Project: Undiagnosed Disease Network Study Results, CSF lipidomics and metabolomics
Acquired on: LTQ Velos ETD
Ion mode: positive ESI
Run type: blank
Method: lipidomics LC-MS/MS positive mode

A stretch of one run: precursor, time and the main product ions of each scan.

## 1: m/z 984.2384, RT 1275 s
787.141|20, 875.559|7, 876.981|100, 921.324|6, 925.851|7
948.743|10, 951.023|9, 965.765|16, 966.917|20, 967.988|6

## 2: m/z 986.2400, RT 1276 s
787.901|19, 789.221|37, 878.125|66, 879.284|100, 926.519|10
950.428|11, 951.315|23, 967.941|14, 968.964|42, 969.630|17

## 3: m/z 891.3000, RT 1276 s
283.232|100, 310.246|38, 353.292|41, 669.037|44, 803.101|64
806.314|59, 817.023|38, 833.051|77, 862.822|56, 872.965|47

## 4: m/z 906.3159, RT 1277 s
149.045|17, 221.085|16, 266.999|18, 281.052|35, 285.010|39
299.061|24, 341.019|46, 355.070|100, 359.028|22, 429.093|14

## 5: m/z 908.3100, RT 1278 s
355.008|38, 356.038|16, 357.049|25, 429.004|7, 431.180|8
503.083|8, 505.019|13, 579.101|10, 816.441|34, 817.178|100

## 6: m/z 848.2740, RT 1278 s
149.045|9, 223.064|14, 266.998|16, 281.053|30, 285.012|29
299.063|17, 341.019|44, 355.071|100, 359.031|29, 429.089|10

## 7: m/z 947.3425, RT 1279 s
862.166|100, 884.305|41, 886.714|52, 887.561|37, 889.555|51
911.164|48, 928.757|61, 929.648|78, 930.901|49, 939.285|46

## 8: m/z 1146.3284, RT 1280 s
355.134|34, 356.183|28, 371.444|22, 429.031|34, 430.132|15
503.195|18, 504.111|15, 1110.564|31, 1111.477|58, 1112.364|100

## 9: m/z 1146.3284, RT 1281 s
281.059|11, 341.049|13, 355.071|41, 371.165|10, 429.125|35
445.204|5, 503.096|20, 577.124|7, 1110.112|14, 1111.168|100

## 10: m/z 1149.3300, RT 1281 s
355.105|20, 356.057|14, 357.147|11, 429.155|9, 430.125|13
431.154|18, 503.214|10, 505.201|10, 1113.322|34, 1114.276|100

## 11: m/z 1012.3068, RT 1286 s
149.045|18, 225.044|16, 237.080|67, 267.000|24, 281.052|42
285.010|38, 299.062|25, 341.019|56, 355.071|100, 359.029|33

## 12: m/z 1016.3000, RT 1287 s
237.080|100, 238.081|35, 281.052|39, 285.010|59, 341.019|47
343.016|41, 355.071|67, 356.072|45, 357.069|82, 358.071|37

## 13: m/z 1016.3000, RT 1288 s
355.022|13, 357.026|12, 429.035|12, 430.059|13, 431.055|28
505.075|25, 506.045|13, 966.109|21, 967.174|100, 981.169|24

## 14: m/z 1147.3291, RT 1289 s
324.971|33, 355.101|31, 371.076|11, 429.096|37, 430.280|24
447.196|18, 1097.409|12, 1103.799|23, 1112.757|61, 1113.362|100

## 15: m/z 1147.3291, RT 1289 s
340.973|11, 355.058|50, 356.037|13, 429.126|19, 429.987|22
503.177|9, 504.130|11, 578.162|9, 1096.233|23, 1112.182|100

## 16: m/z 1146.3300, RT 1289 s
355.073|18, 371.107|8, 429.097|27, 444.980|6, 502.945|14
577.223|5, 756.190|5, 1109.618|12, 1111.137|100

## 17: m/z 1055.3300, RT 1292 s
373.918|86, 429.202|86, 610.031|100, 811.547|56, 889.370|54
967.005|63, 970.188|85, 978.174|68, 992.532|74, 1011.070|96

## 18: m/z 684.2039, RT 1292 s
149.045|25, 221.085|43, 225.044|24, 281.052|18, 285.011|15
341.019|100, 355.071|62, 359.030|62, 400.986|16, 429.090|37

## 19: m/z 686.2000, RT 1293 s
149.045|47, 221.085|67, 341.019|98, 342.019|57, 343.017|100
355.071|59, 357.069|60, 359.030|62, 361.027|64, 431.088|46

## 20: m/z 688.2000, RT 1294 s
149.045|41, 221.085|41, 223.081|33, 341.019|35, 342.019|41
343.017|100, 344.017|46, 345.014|35, 357.069|62, 361.027|67

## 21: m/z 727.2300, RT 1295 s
515.334|21, 594.395|24, 627.267|18, 639.518|32, 667.076|25
667.680|18, 698.512|48, 709.717|63, 710.546|100, 718.181|21

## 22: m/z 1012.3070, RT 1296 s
149.045|22, 223.064|16, 237.080|86, 267.000|29, 281.053|43
285.010|53, 299.062|26, 341.018|56, 355.071|100, 359.030|50

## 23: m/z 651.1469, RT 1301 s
221.054|28, 295.003|26, 355.058|28, 488.984|31, 591.326|80
593.077|50, 606.766|27, 632.608|63, 633.339|100, 634.443|25

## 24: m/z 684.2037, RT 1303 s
149.045|25, 221.085|45, 225.043|25, 281.052|18, 285.011|16
341.019|100, 355.071|62, 359.030|62, 400.986|16, 429.090|38

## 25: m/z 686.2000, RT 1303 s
149.045|46, 221.085|63, 341.018|95, 342.019|50, 343.016|100
355.070|62, 357.068|65, 359.029|55, 361.027|74, 431.088|42

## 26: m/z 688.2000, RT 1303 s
149.045|31, 221.085|37, 223.081|34, 343.017|100, 344.018|36
345.014|35, 357.069|62, 361.027|65, 363.024|29, 431.089|33

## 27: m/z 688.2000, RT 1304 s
343.016|12, 343.952|8, 356.039|8, 357.048|23, 359.084|12
429.039|17, 430.096|27, 431.070|100, 432.074|56, 433.050|89

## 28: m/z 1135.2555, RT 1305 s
600.163|38, 712.577|30, 852.674|30, 1011.260|100, 1051.196|45
1055.687|30, 1071.745|56, 1075.609|39, 1101.262|37, 1130.779|56

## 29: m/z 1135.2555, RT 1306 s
833.442|28, 920.080|45, 994.380|41, 1009.549|63, 1010.323|100
1075.957|31, 1081.198|34, 1099.057|29, 1100.099|53, 1117.591|72

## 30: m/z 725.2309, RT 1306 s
311.314|16, 640.067|14, 664.775|17, 665.453|25, 667.390|25
689.334|19, 707.457|100, 708.530|45, 716.882|57, 717.707|17

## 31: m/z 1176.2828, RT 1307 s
859.515|39, 920.843|22, 955.025|20, 999.550|21, 1089.081|35
1092.113|100, 1117.522|45, 1141.762|38, 1150.039|27, 1165.303|31

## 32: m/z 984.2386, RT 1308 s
267.001|24, 281.052|54, 285.010|42, 299.063|27, 341.018|45
342.020|29, 355.071|100, 356.071|48, 357.069|40, 359.029|33

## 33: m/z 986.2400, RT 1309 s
357.097|49, 373.049|41, 447.157|50, 877.454|39, 878.665|57
879.339|100, 935.176|89, 951.225|37, 967.604|42, 968.892|69

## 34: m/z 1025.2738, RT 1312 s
833.085|54, 876.008|55, 923.248|51, 924.604|83, 937.187|71
966.254|52, 967.508|51, 990.012|100, 997.109|62, 1006.849|63

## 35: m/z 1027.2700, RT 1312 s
841.650|100, 842.627|53, 885.369|19, 938.963|45, 942.139|49
969.703|25, 997.710|36, 1005.320|23, 1008.785|26, 1009.919|26

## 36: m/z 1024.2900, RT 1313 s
767.744|46, 934.766|55, 936.956|89, 938.812|80, 961.511|66
987.893|88, 1005.365|49, 1006.135|59, 1006.962|100, 1007.898|53

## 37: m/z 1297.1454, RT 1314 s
1175.007|14, 1248.951|24, 1262.928|100, 1264.974|15, 1281.003|5

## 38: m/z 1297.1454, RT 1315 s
1173.978|15, 1247.999|23, 1261.989|100, 1263.970|15, 1280.083|4

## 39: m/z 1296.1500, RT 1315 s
1173.072|16, 1247.080|21, 1261.080|100, 1263.069|15, 1279.153|6

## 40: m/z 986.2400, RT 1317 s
847.252|11, 860.389|4, 861.228|14, 863.130|14, 877.214|8
878.393|29, 879.208|100

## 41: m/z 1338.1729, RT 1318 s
989.763|27, 991.602|100, 1027.098|29, 1162.758|37, 1250.102|96
1251.156|63, 1279.038|37, 1281.015|32, 1303.527|30, 1319.822|41

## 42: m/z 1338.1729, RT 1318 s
1011.913|20, 1165.774|12, 1175.127|26, 1176.223|17, 1244.318|17
1249.883|100, 1253.704|10, 1296.596|10, 1319.186|19, 1320.542|25

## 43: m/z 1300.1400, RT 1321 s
1177.049|23, 1250.957|31, 1264.324|20, 1265.020|100, 1266.269|6
1266.948|20, 1283.041|6

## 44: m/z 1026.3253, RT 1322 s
149.046|21, 225.044|15, 267.000|25, 281.052|60, 285.011|37
299.062|24, 341.019|55, 355.071|100, 359.029|36, 429.092|14

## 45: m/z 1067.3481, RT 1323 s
283.208|17, 612.583|20, 838.103|14, 967.234|20, 980.190|100
983.743|28, 1008.205|22, 1010.725|28, 1050.644|40, 1063.035|56

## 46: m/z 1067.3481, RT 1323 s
469.181|33, 689.412|46, 741.776|57, 905.142|89, 919.523|42
979.034|38, 1007.140|35, 1009.597|61, 1021.221|45, 1049.877|100

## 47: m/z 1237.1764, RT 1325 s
1100.306|8, 1100.999|33, 1114.990|17, 1188.362|17, 1189.130|100
1202.988|76, 1204.311|10, 1205.039|27, 1220.935|26

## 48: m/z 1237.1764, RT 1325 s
1026.059|4, 1099.037|5, 1100.045|33, 1114.093|19, 1188.020|100
1201.476|12, 1202.201|57, 1203.538|7, 1204.148|24, 1220.091|25

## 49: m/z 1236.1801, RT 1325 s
1025.215|7, 1099.112|29, 1113.215|15, 1129.154|5, 1187.053|100
1201.131|58, 1202.184|6, 1203.102|29, 1219.117|22

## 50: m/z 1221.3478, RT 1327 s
281.147|7, 355.144|24, 356.091|12, 429.140|28, 429.990|12
431.109|14, 503.085|18, 504.155|7, 1185.970|12, 1187.169|100

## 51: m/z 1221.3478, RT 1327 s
281.093|6, 355.081|22, 356.122|8, 429.039|25, 430.056|18
445.177|6, 503.130|20, 504.106|11, 1184.993|14, 1186.200|100

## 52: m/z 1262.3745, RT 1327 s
375.064|10, 745.342|6, 819.204|9, 911.275|8, 1040.136|6
1041.101|6, 1087.087|9, 1100.990|19, 1174.066|29, 1175.103|100

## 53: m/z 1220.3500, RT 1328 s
281.027|12, 340.994|13, 355.055|44, 371.128|9, 429.106|56
445.187|11, 503.061|35, 1183.908|12, 1184.775|39, 1185.417|100

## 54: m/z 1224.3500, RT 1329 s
355.128|12, 356.066|10, 357.040|22, 429.145|15, 430.203|19
431.138|12, 432.224|8, 447.157|8, 1188.524|41, 1189.356|100

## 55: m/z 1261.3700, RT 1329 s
574.174|6, 737.197|7, 801.368|6, 965.563|7, 1023.973|13
1099.133|23, 1115.913|6, 1172.992|100, 1223.372|8, 1245.058|7

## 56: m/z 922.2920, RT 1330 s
149.045|13, 223.064|11, 267.000|20, 281.052|35, 285.011|35
299.063|23, 341.019|46, 355.071|100, 359.029|27, 429.089|12

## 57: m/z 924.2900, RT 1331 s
281.053|34, 285.010|43, 299.061|22, 341.018|47, 342.020|22
343.017|30, 355.071|100, 356.071|40, 357.069|57, 359.029|30

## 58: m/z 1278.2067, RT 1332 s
761.245|25, 894.848|22, 912.360|16, 1103.192|18, 1117.339|16
1188.439|13, 1191.249|100, 1219.513|12, 1243.534|33, 1260.916|13

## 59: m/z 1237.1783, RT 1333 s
1101.220|17, 1115.111|21, 1130.221|15, 1131.144|54, 1188.237|11
1189.141|100, 1203.267|39, 1205.136|18, 1220.469|17, 1221.184|47

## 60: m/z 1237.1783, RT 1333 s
1100.006|30, 1114.032|30, 1129.016|11, 1130.036|58, 1187.974|100
1202.045|34, 1204.141|21, 1219.362|10, 1220.039|55, 1220.853|5

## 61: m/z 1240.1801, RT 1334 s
1103.026|23, 1117.256|23, 1131.179|9, 1132.994|60, 1189.852|8
1191.113|100, 1205.094|39, 1207.119|21, 1222.182|10, 1223.087|33

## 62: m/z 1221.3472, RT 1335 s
355.017|18, 357.079|10, 429.063|10, 430.034|15, 431.200|7
503.265|7, 504.142|22, 577.182|8, 1185.865|13, 1187.111|100

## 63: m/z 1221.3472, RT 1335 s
341.226|7, 355.231|31, 428.993|28, 430.173|10, 446.094|9
503.042|11, 504.133|12, 1169.136|8, 1185.116|20, 1186.227|100

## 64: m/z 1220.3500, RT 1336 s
265.132|7, 355.047|41, 371.130|7, 429.128|34, 445.164|11
502.925|23, 963.371|9, 1183.802|7, 1185.189|100, 1220.339|7

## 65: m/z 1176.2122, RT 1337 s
966.068|9, 1040.073|31, 1054.130|31, 1070.188|7, 1128.001|100
1128.621|8, 1142.320|14, 1144.010|23, 1158.868|6, 1160.156|51

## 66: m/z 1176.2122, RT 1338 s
951.099|8, 965.119|14, 1039.060|43, 1053.079|22, 1069.046|5
1127.063|100, 1140.980|18, 1143.111|26, 1159.044|55

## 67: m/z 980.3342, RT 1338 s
149.045|24, 223.065|16, 225.043|20, 267.002|24, 281.053|44
285.010|33, 299.062|26, 341.019|58, 355.071|100, 359.029|40

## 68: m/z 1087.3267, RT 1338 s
355.181|26, 357.205|25, 431.064|38, 503.422|25, 577.182|19
727.105|18, 1030.368|17, 1038.748|78, 1039.451|100, 1053.382|48

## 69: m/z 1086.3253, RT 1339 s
325.885|20, 355.111|36, 429.224|48, 430.038|41, 503.143|58
504.207|34, 578.398|24, 998.926|18, 1037.704|43, 1038.344|100

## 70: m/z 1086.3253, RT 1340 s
281.132|20, 355.128|56, 429.215|45, 503.120|41, 577.280|20
1035.849|24, 1036.732|23, 1037.424|100, 1051.298|22, 1070.169|29

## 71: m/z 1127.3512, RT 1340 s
738.374|38, 939.951|34, 966.187|23, 1031.703|26, 1039.071|45
1040.176|85, 1043.047|23, 1069.982|36, 1110.687|32, 1124.780|100

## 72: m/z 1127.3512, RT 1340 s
683.313|4, 733.192|4, 965.227|3, 1039.161|24, 1042.378|5
1074.889|7, 1090.930|5, 1098.072|5, 1109.551|8, 1127.338|100

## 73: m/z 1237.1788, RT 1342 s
1026.957|8, 1101.079|35, 1114.996|32, 1130.498|8, 1131.141|11
1189.098|100, 1203.096|48, 1204.440|7, 1205.222|28, 1221.119|85

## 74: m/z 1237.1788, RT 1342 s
1026.041|8, 1099.042|7, 1099.958|43, 1113.399|7, 1114.165|28
1129.999|13, 1187.966|100, 1202.020|61, 1204.049|39, 1219.970|93

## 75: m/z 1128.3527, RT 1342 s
795.445|17, 832.199|14, 866.080|12, 878.728|20, 907.395|19
1040.279|11, 1042.215|100, 1074.797|14, 1084.659|19, 1112.973|15

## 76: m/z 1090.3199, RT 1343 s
357.098|13, 420.508|13, 759.191|17, 968.163|12, 1032.223|16
1039.702|17, 1041.290|41, 1044.827|28, 1057.358|86, 1072.996|100

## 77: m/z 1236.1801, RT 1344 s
1025.025|9, 1098.987|45, 1113.008|29, 1129.085|8, 1186.950|100
1200.418|6, 1201.121|36, 1202.396|10, 1203.063|49, 1218.978|84

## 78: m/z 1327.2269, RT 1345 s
1101.102|22, 1115.224|11, 1175.134|12, 1189.199|45, 1203.057|22
1205.456|17, 1221.146|37, 1262.871|13, 1277.103|100, 1292.940|59

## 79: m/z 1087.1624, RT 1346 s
1012.792|5, 1055.019|5, 1056.194|72, 1072.163|100, 1073.182|6

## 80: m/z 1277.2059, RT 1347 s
973.891|21, 1100.111|21, 1101.940|29, 1115.342|29, 1116.063|100
1189.649|29, 1190.274|74, 1193.150|68, 1259.680|58, 1260.673|48

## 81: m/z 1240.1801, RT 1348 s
1029.032|9, 1102.044|10, 1103.039|32, 1117.089|25, 1190.075|9
1191.027|100, 1205.156|19, 1206.517|35, 1207.193|70, 1223.055|89

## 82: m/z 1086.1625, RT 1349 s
966.168|9, 998.909|6, 1052.332|5, 1053.904|86, 1054.526|10
1068.904|7, 1070.096|100

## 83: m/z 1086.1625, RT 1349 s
964.975|11, 997.950|14, 1052.992|88, 1068.050|15, 1069.037|100

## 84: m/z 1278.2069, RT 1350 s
356.069|31, 370.988|41, 644.657|33, 1118.078|39, 1192.075|77
1220.956|70, 1224.628|51, 1235.888|34, 1242.223|48, 1264.371|100

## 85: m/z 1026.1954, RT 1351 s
147.066|20, 149.045|61, 221.085|45, 400.985|26, 460.953|31
534.971|34, 594.939|50, 654.905|30, 728.924|100, 742.977|26

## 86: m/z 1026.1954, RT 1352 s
905.102|18, 993.111|100, 1008.614|5, 1009.254|18

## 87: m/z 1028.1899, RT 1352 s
147.066|30, 149.045|80, 221.085|53, 594.941|24, 596.937|33
656.903|24, 728.925|27, 729.927|42, 730.922|100, 744.976|26

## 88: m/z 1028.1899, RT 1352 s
907.084|17, 994.338|17, 995.173|100, 1010.165|5, 1011.162|26

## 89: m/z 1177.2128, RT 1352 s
967.159|8, 1040.230|6, 1041.130|35, 1055.243|12, 1128.444|9
1129.224|66, 1142.550|25, 1143.260|100, 1145.277|15, 1161.088|68

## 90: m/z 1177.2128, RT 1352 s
966.102|7, 1040.182|32, 1054.231|12, 1128.133|72, 1141.490|25
1142.222|100, 1143.313|7, 1144.292|17, 1159.547|10, 1160.210|52

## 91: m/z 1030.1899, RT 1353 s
147.066|31, 149.045|100, 221.085|50, 536.972|25, 596.938|36
597.938|23, 598.935|22, 730.924|44, 731.925|59, 732.922|80

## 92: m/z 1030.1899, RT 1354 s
909.055|11, 996.992|100, 1012.240|5, 1013.119|22

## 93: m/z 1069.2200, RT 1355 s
688.364|30, 706.576|33, 867.446|26, 981.107|70, 1010.775|39
1024.926|43, 1033.349|40, 1050.268|27, 1051.578|100, 1053.081|31

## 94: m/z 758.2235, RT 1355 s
147.066|18, 149.045|53, 221.085|46, 225.044|25, 281.052|100
299.063|60, 341.019|73, 355.071|44, 359.030|44, 415.038|54

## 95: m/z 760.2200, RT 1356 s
149.045|75, 221.085|53, 281.052|100, 282.052|44, 299.062|61
341.019|60, 342.019|36, 343.017|34, 355.071|34, 359.030|34

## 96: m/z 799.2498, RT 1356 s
155.845|93, 310.899|77, 345.699|86, 492.974|74, 566.191|88
578.274|72, 596.899|70, 610.507|100, 615.391|74, 716.172|71

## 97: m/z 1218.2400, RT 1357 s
524.092|67, 864.797|100, 969.337|58, 1025.192|53, 1069.238|33
1107.058|42, 1137.405|43, 1161.760|60, 1190.257|34, 1201.181|68

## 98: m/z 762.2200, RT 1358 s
149.045|99, 221.085|56, 281.052|87, 282.052|62, 283.049|100
299.062|50, 301.060|57, 343.016|68, 357.069|46, 417.035|60

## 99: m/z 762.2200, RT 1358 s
281.072|60, 282.042|54, 283.045|87, 284.061|31, 431.109|60
432.115|39, 504.162|31, 505.164|100, 506.156|85, 507.088|75

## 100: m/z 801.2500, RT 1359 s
430.007|61, 535.191|40, 548.331|61, 549.409|100, 555.500|44
660.181|47, 722.324|63, 743.015|40, 778.136|92, 783.428|61

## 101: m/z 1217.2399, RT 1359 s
685.035|15, 855.761|46, 1042.440|23, 1056.015|100, 1090.197|15
1128.692|20, 1130.319|54, 1199.894|58, 1200.517|69

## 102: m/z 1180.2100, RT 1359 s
969.181|12, 1042.071|14, 1043.067|50, 1057.175|18, 1073.230|10
1131.167|79, 1144.492|30, 1145.212|100, 1147.262|22, 1163.163|17

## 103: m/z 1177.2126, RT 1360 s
967.283|7, 1041.139|41, 1055.245|7, 1071.035|11, 1128.553|10
1129.187|36, 1141.824|8, 1143.155|100, 1145.144|15, 1161.056|17

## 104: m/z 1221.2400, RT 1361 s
423.931|41, 665.422|24, 909.003|30, 924.606|58, 999.117|34
1072.140|27, 1077.784|37, 1086.956|21, 1147.577|52, 1198.944|100

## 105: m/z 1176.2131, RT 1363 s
952.096|7, 966.149|9, 1040.143|36, 1054.264|14, 1070.107|13
1128.229|48, 1142.166|100, 1143.539|5, 1144.244|17, 1160.193|19

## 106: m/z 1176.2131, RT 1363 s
951.048|12, 965.076|11, 1038.931|58, 1053.065|18, 1069.026|11
1127.050|78, 1140.492|18, 1141.199|100, 1142.978|20, 1158.906|23

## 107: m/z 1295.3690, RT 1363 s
355.070|39, 356.130|16, 429.160|40, 430.068|20, 503.175|18
504.152|15, 1245.182|10, 1259.666|16, 1260.670|46, 1261.303|100

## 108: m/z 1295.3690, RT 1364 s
281.022|7, 341.106|7, 355.093|35, 356.009|13, 429.011|30
430.151|19, 503.066|20, 504.119|12, 1258.968|18, 1260.126|100

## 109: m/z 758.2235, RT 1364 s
147.066|22, 149.045|52, 221.085|46, 225.044|23, 281.052|100
299.062|63, 341.019|72, 355.071|44, 359.030|44, 415.038|51

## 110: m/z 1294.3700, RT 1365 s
281.089|14, 341.104|13, 355.037|54, 371.202|12, 429.195|55
445.182|8, 503.198|47, 577.129|9, 1258.322|40, 1259.353|100

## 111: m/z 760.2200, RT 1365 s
149.045|89, 221.085|61, 281.052|100, 282.053|37, 283.049|45
299.062|71, 341.018|59, 343.016|50, 359.030|47, 417.036|34

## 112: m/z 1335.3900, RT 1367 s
577.232|22, 653.226|12, 843.210|14, 882.877|8, 1050.211|14
1085.041|19, 1172.969|8, 1195.118|11, 1245.557|17, 1247.050|100

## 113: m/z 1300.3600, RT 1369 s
431.120|1, 1264.640|1, 1265.426|2, 1300.342|100

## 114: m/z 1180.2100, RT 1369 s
1042.472|19, 1043.239|37, 1057.322|9, 1072.233|10, 1073.197|24
1131.373|73, 1145.065|93, 1147.289|39, 1162.617|36, 1163.349|100

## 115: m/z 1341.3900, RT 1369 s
355.236|35, 658.184|22, 674.596|19, 987.396|20, 1037.472|21
1118.971|20, 1252.902|29, 1265.423|18, 1324.995|100, 1325.786|36

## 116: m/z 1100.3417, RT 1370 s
767.672|13, 878.225|14, 878.956|28, 924.954|19, 939.154|18
1011.060|26, 1013.044|100, 1043.537|12, 1076.025|21, 1083.158|19

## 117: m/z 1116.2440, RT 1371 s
906.159|34, 980.145|46, 993.432|23, 994.276|100, 1010.358|25
1028.802|18, 1068.168|93, 1076.011|21, 1084.158|67, 1100.130|99

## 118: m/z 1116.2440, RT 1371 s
904.976|27, 979.047|42, 993.007|91, 1008.995|24, 1028.112|28
1067.129|100, 1081.184|52, 1083.093|46, 1098.507|41, 1099.176|62
